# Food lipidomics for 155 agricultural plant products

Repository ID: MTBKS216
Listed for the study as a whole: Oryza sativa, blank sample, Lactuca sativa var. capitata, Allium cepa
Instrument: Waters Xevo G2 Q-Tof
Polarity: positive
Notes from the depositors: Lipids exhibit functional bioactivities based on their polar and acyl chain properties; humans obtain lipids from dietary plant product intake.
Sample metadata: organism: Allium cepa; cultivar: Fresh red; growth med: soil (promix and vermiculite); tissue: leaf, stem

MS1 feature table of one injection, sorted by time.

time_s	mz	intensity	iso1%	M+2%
165	338.345	3.3e2	-	-
165	118.090	5.3e2	-	-
167	741.464	8.5e2	-	-
167	790.511	5.2e2	-	-
167	810.541	4.1e2	-	-
168	328.323	7.4e2	-	-
168	800.524	5.3e2	-	-
168	807.547	4.2e2	-	-
169	830.558	3.4e2	-	-
169	315.267	3.2e2	-	-
169	775.482	3.0e2	-	-
169	392.291	2.5e2	-	-
170	228.198	1.5e3	-	-
170	788.504	1.2e3	-	-
170	568.582	7.1e2	-	-
171	567.418	1.6e3	-	-
171	491.356	1.4e3	33	-
171	1072.226	9.7e2	19	-
171	149.935	6.5e2	-	-
171	714.518	2.5e2	-	-
173	521.363	4.6e2	-	-
173	688.488	3.0e2	-	-
174	812.541	1.6e3	-	-
174	582.415	7.3e2	-	-
174	712.477	5.2e2	-	-
174	643.462	4.0e2	-	-
174	367.267	3.4e2	-	-
174	690.510	3.3e2	-	-
175	970.600	1.0e3	75	-
175	818.554	8.3e2	46	-
175	188.957	6.3e2	-	-
175	568.419	5.6e2	-	-
175	565.412	5.1e2	-	-
175	830.522	8.4e2	-	-
175	1598.845	6.9e2	121	-
175	782.560	5.8e2	-	-
175	399.355	4.8e2	-	-
176	827.483	1.2e3	-	-
176	829.497	1.1e3	-	-
176	822.510	7.4e2	82	-
